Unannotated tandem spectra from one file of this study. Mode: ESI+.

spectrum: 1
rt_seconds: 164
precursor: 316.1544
x: [316.1544]
RelativeIntensity: [100]

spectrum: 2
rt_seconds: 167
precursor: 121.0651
x: [121.0651]
RelativeIntensity: [100]

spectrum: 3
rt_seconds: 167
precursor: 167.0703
x: [167.0704]
RelativeIntensity: [100]

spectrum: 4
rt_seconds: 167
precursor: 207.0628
x: [207.0629]
RelativeIntensity: [100]

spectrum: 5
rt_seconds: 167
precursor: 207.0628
x: [207.0629, 163.1116, 73.0654, 95.0863, 121.1621]
RelativeIntensity: [100, 4, 3, 2, 2]

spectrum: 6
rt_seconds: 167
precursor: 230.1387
x: [230.1387]
RelativeIntensity: [100]

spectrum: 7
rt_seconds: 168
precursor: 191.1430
x: [191.1431]
RelativeIntensity: [100]

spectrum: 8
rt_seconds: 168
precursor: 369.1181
x: [369.1181, 368.1104]
RelativeIntensity: [100, 1]

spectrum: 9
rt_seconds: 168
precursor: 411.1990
x: [411.1990]
RelativeIntensity: [100]

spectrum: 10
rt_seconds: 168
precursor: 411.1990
x: [411.1991, 96.8361, 74.1160, 243.9101, 83.1906, 110.4655]
RelativeIntensity: [100, 3, 2, 1, 1, 1]

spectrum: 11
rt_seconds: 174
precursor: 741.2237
x: [741.2236]
RelativeIntensity: [100]

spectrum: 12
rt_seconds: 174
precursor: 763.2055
x: [763.2053]
RelativeIntensity: [100]

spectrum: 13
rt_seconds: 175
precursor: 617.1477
x: [617.1476]
RelativeIntensity: [100]

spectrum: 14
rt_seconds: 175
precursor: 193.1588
x: [193.1588]
RelativeIntensity: [100]

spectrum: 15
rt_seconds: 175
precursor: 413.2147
x: [413.2146]
RelativeIntensity: [100]

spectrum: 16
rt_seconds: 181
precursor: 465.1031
x: [465.1031]
RelativeIntensity: [100]

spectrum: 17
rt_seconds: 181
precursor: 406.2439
x: [406.2438]
RelativeIntensity: [100]

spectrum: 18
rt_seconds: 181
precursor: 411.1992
x: [411.1992]
RelativeIntensity: [100]

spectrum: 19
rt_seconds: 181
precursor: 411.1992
x: [411.1993, 249.1466]
RelativeIntensity: [100, 1]

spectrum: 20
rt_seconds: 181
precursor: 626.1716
x: [626.1715]
RelativeIntensity: [100]

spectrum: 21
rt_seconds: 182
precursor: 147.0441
x: [147.0441]
RelativeIntensity: [100]

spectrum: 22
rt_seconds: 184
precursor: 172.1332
x: [172.1333]
RelativeIntensity: [100]

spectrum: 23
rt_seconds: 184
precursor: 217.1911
x: [217.1911]
RelativeIntensity: [100]

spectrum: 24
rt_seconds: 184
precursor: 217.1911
x: [172.1334, 173.1172, 155.1068, 109.1015, 111.0441, 111.1075, 97.0630, 134.8217]
RelativeIntensity: [100, 96, 64, 64, 39, 30, 28, 28]

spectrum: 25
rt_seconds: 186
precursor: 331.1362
x: [331.1361]
RelativeIntensity: [100]

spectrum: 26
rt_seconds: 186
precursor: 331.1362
x: [331.1361, 96.8330, 72.2975, 96.8396, 190.0480]
RelativeIntensity: [100, 4, 4, 1, 1]

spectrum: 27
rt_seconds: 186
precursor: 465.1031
x: [465.1032]
RelativeIntensity: [100]

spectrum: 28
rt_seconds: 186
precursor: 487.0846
x: [487.0846]
RelativeIntensity: [100]

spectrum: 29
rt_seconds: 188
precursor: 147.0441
x: [147.0441]
RelativeIntensity: [100]

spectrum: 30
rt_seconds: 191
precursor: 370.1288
x: [370.1286]
RelativeIntensity: [100]

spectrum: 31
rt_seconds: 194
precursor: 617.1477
x: [617.1477]
RelativeIntensity: [100]

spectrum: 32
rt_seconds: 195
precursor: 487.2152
x: [487.2151]
RelativeIntensity: [100]

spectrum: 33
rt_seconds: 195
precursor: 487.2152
x: [487.2151, 472.3581, 144.9806, 56.0062]
RelativeIntensity: [100, 5, 4, 4]

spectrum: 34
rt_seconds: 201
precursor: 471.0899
x: [471.0897]
RelativeIntensity: [100]

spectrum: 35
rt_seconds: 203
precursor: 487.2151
x: [487.2151]
RelativeIntensity: [100]

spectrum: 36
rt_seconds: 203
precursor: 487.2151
x: [487.2151, 325.1653, 146.9224, 54.0265, 90.9706]
RelativeIntensity: [100, 3, 3, 3, 2]

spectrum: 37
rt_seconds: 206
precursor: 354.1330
x: [354.1325]
RelativeIntensity: [100]

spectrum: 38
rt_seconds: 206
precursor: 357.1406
x: [357.1421, 190.0803, 189.0753, 191.0826, 192.0867, 188.0705, 149.0599, 150.0633, 151.0651, 339.1323]
RelativeIntensity: [100, 7, 6, 4, 3, 2, 2, 2, 2, 2]

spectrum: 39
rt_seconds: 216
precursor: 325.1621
x: [325.1623]
RelativeIntensity: [100]

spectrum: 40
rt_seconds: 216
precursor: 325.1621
x: [325.1624, 96.8325, 96.8392, 72.5198, 72.5239, 87.1285, 210.6927, 63.4299, 72.0082, 51.4881]
RelativeIntensity: [100, 10, 9, 8, 8, 3, 3, 3, 3, 3]

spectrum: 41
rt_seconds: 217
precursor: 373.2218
x: [373.2219]
RelativeIntensity: [100]

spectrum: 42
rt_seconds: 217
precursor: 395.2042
x: [395.2040]
RelativeIntensity: [100]

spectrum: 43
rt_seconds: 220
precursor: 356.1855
x: [356.1855]
RelativeIntensity: [100]

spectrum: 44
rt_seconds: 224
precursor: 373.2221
x: [373.2221]
RelativeIntensity: [100]

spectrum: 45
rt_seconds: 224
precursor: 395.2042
x: [395.2042]
RelativeIntensity: [100]

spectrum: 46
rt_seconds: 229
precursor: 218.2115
x: [218.2115]
RelativeIntensity: [100]

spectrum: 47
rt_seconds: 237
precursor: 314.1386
x: [314.1386]
RelativeIntensity: [100]

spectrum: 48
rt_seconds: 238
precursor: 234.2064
x: [234.2064]
RelativeIntensity: [100]

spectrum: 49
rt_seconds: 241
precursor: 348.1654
x: [348.1654]
RelativeIntensity: [100]

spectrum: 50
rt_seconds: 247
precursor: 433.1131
x: [433.1131]
RelativeIntensity: [100]

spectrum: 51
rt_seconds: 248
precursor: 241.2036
x: [241.2036]
RelativeIntensity: [100]

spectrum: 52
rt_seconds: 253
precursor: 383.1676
x: [383.1677]
RelativeIntensity: [100]

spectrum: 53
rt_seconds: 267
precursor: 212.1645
x: [212.1645]
RelativeIntensity: [100]

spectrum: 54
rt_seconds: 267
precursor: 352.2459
x: [352.2459]
RelativeIntensity: [100]

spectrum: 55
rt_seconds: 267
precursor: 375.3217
x: [375.3217]
RelativeIntensity: [100]

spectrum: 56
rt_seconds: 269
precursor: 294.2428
x: [294.2429]
RelativeIntensity: [100]

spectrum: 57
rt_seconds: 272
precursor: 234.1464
x: [234.1464]
RelativeIntensity: [100]

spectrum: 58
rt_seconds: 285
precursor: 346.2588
x: [346.2589, 342.2636]
RelativeIntensity: [100, 3]

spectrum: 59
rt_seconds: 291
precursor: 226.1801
x: [226.1802]
RelativeIntensity: [100]

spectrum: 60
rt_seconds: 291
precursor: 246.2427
x: [246.2427]
RelativeIntensity: [100]
